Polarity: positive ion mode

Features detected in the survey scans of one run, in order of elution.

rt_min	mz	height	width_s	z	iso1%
17.13	470.456	1.0e2	11	-	-
17.13	484.479	9.4e1	24	-	-
17.13	411.354	8.9e1	8	-	-
17.13	671.602	8.7e1	4	-	-
17.13	381.320	8.7e1	4	-	-
17.13	500.406	7.3e1	4	-	-
17.13	691.661	7.3e1	9	-	-
17.13	499.496	6.4e1	25	-	-
17.13	660.489	6.3e1	10	-	-
17.13	367.307	5.6e1	2	-	-
17.13	458.359	5.4e1	4	-	-
17.13	402.290	5.1e1	4	-	-
17.13	182.192	4.6e1	12	-	-
17.13	103.958	4.3e1	15	-	-
17.14	561.496	1.5e2	10	-	-
17.14	575.517	1.4e2	7	-	-
17.14	335.274	1.2e2	57	-	-
17.14	462.391	1.1e2	6	-	-
17.14	488.405	1.1e2	5	-	-
17.14	499.391	1.1e2	18	-	-
17.14	408.354	9.9e1	23	-	-
17.14	415.295	9.8e1	28	-	-
17.14	697.598	8.3e1	7	-	-
17.14	383.328	8.0e1	23	-	-
17.14	433.346	6.6e1	8	-	-
17.14	637.508	6.1e1	5	-	-
17.15	539.522	1.5e2	7	-	-
17.15	533.468	1.5e2	36	-	-
17.15	479.417	1.4e2	6	-	-
17.15	585.493	1.1e2	5	-	-
17.15	692.680	1.0e2	3	-	-
17.15	665.633	9.7e1	3	-	-
17.15	672.507	8.2e1	6	-	-
17.15	527.529	7.9e1	5	-	-
17.15	719.684	5.3e1	5	-	-
17.15	813.617	3.8e1	3	-	-
17.16	495.446	1.5e2	6	-	-
17.16	488.398	1.2e2	5	-	-
17.16	688.653	1.1e2	5	1	59
17.16	273.167	1.0e2	23	-	-
17.16	661.628	1.0e2	5	-	-
17.16	703.525	9.5e1	6	-	-
17.16	726.634	9.0e1	4	-	-
17.16	434.372	7.8e1	4	-	-
17.16	371.270	6.7e1	5	-	-
17.17	493.441	1.4e2	6	-	-
17.17	649.619	1.4e2	7	-	-
17.17	395.333	8.8e1	10	-	-
17.17	541.437	8.4e1	4	-	-
17.17	456.441	8.4e1	11	-	-
17.17	427.394	5.2e1	8	-	-
17.17	195.124	3.5e1	4	-	-
17.18	557.453	1.5e2	11	-	-
17.18	559.473	1.4e2	8	-	-
17.18	503.415	1.3e2	5	-	-
17.18	655.562	1.0e2	7	-	-
17.18	486.386	8.6e1	7	-	-
17.18	739.630	6.6e1	5	-	-
17.18	431.327	4.7e1	13	-	-
17.18	652.650	1.5e2	20	-	-
17.18	678.660	1.3e2	10	-	-
17.18	517.435	1.3e2	6	-	-
17.18	420.333	1.1e2	7	-	-
17.18	514.421	1.0e2	8	-	-
17.18	217.107	7.2e1	5	-	-
17.18	369.311	4.9e1	4	-	-
17.18	611.177	4.5e1	4	-	-
17.19	505.438	1.5e2	4	-	-
17.19	502.420	1.3e2	18	-	-
17.19	568.452	1.2e2	3	-	-
17.19	449.376	1.2e2	29	-	-
17.19	448.380	9.6e1	30	-	-
17.19	691.666	6.7e1	5	-	-
17.19	744.548	6.6e1	5	-	-
17.19	412.374	6.3e1	6	-	-
17.19	403.298	6.2e1	12	-	-
17.20	445.317	1.5e2	4	-	-
17.20	516.437	1.5e2	35	-	-
17.20	561.502	1.4e2	3	-	-
17.20	643.550	1.3e2	6	-	-
17.20	766.554	1.2e2	3	-	-
17.20	599.510	1.2e2	13	-	-
17.20	685.425	1.0e2	6	1	51
17.20	680.462	1.0e2	6	-	-
17.20	381.314	9.4e1	11	-	-
17.20	575.410	8.0e1	6	-	-
17.20	417.311	7.7e1	9	-	-
17.20	716.686	7.5e1	4	-	-
17.20	430.325	6.0e1	8	-	-
17.21	657.565	1.2e2	4	-	-
17.21	692.677	1.1e2	18	-	-
17.21	380.320	9.8e1	19	-	-
17.21	644.476	7.1e1	4	-	-
17.22	597.598	1.2e2	20	-	-
17.22	680.469	1.1e2	3	-	-
17.22	420.338	1.1e2	4	-	-
17.22	489.330	8.1e1	5	-	-
17.22	457.347	6.2e1	12	-	-
17.22	661.475	6.1e1	7	-	-
17.22	581.460	5.8e1	5	-	-
17.23	495.456	1.4e2	8	-	-
17.23	731.483	1.2e2	8	-	-
17.23	473.360	1.2e2	16	-	-
17.23	747.523	1.1e2	3	-	-
17.23	426.396	8.3e1	16	-	-
17.23	616.452	8.3e1	14	-	-
17.23	625.635	8.0e1	5	-	-
17.23	774.578	5.3e1	4	-	-
17.23	103.958	4.8e1	7	-	-
17.23	413.278	4.5e1	5	-	-
17.23	621.407	4.2e1	4	-	-
17.23	658.494	1.4e2	11	-	-
17.23	505.433	1.4e2	7	-	-
17.23	690.653	1.3e2	3	-	-
17.23	462.397	1.1e2	4	-	-
17.23	661.619	1.1e2	17	-	-
17.23	659.613	9.4e1	3	-	-
17.23	399.310	7.8e1	7	-	-
17.23	541.430	7.6e1	9	-	-
17.23	471.361	6.9e1	10	-	-
17.23	577.380	6.6e1	5	-	-
17.23	406.337	6.0e1	6	-	-
17.23	617.456	5.5e1	4	-	-
17.24	525.503	1.6e2	20	-	-
17.24	585.484	1.2e2	16	-	-
17.24	645.585	1.2e2	3	-	-
17.24	467.421	1.1e2	16	-	-
17.24	437.375	1.1e2	25	-	-
17.24	611.608	1.0e2	4	-	-
17.24	423.352	9.8e1	12	-	-
17.24	397.344	8.1e1	7	-	-
17.24	673.627	7.1e1	5	-	-
17.24	313.235	7.1e1	15	-	-
17.24	732.713	4.7e1	3	-	-
17.24	215.124	4.3e1	7	-	-
17.25	647.601	1.4e2	18	-	-
17.25	613.519	1.3e2	20	-	-
17.25	513.410	1.0e2	7	-	-
17.25	394.333	9.4e1	17	-	-
17.25	540.434	9.2e1	6	-	-
17.25	460.373	9.1e1	6	-	-
17.25	689.523	7.6e1	7	-	-
17.25	514.522	6.6e1	14	-	-
17.25	349.287	5.0e1	5	-	-
17.25	384.345	5.0e1	16	-	-
17.25	369.318	4.6e1	5	-	-
17.25	322.286	4.5e1	4	-	-
17.25	731.688	4.4e1	3	-	-
17.26	666.655	1.4e2	7	-	-
17.26	481.433	1.4e2	7	-	-
17.26	627.536	1.2e2	7	-	-
17.26	451.387	1.2e2	8	-	-
17.26	489.402	1.1e2	8	-	-
17.26	501.397	9.3e1	3	-	-
17.26	659.496	8.1e1	5	-	-
17.26	458.362	5.6e1	8	-	-
17.26	693.684	5.5e1	4	-	-
17.27	601.519	1.4e2	7	-	-
17.27	660.490	6.9e1	5	-	-
17.27	661.486	6.5e1	5	-	-
17.27	499.499	5.3e1	18	-	-
17.28	699.594	1.5e2	5	-	-
17.28	545.465	1.4e2	32	-	-
17.28	423.345	1.1e2	10	-	-
17.28	653.539	8.5e1	5	-	-
17.28	747.549	7.8e1	13	-	-
17.28	705.672	6.3e1	9	-	-
17.28	761.577	6.3e1	4	-	-
17.28	609.501	6.2e1	5	-	-
17.28	673.521	6.1e1	4	-	-
17.28	412.388	4.9e1	4	-	-
17.28	743.680	4.3e1	4	-	-
17.29	495.450	1.5e2	8	-	-
17.29	488.405	1.3e2	6	-	-
17.29	651.639	1.1e2	15	-	-
17.29	443.329	1.1e2	30	-	-
17.29	697.585	8.7e1	3	-	-
17.29	701.652	6.7e1	6	-	-
17.29	711.614	5.8e1	7	-	-
17.29	833.221	3.9e1	3	-	-
17.29	642.577	1.5e2	4	-	-
17.29	533.469	1.5e2	9	-	-
17.29	626.546	1.4e2	8	-	-
17.29	498.490	1.4e2	51	-	-
17.29	515.423	9.5e1	5	-	-
17.29	584.597	7.1e1	7	-	-
17.29	691.670	6.4e1	3	-	-
17.29	714.549	6.3e1	6	-	-
17.29	352.297	5.8e1	15	-	-
17.30	633.595	1.5e2	6	-	-
17.30	647.611	1.2e2	4	-	-
17.30	704.671	1.2e2	14	-	-
17.30	502.425	1.1e2	10	-	-
17.30	420.334	8.7e1	5	-	-
17.30	486.391	8.3e1	7	-	-
17.30	713.610	7.6e1	4	-	-
17.30	528.536	7.0e1	7	-	-
17.30	442.428	6.3e1	22	-	-
17.30	398.360	6.1e1	6	-	-
17.30	780.653	6.0e1	7	-	-
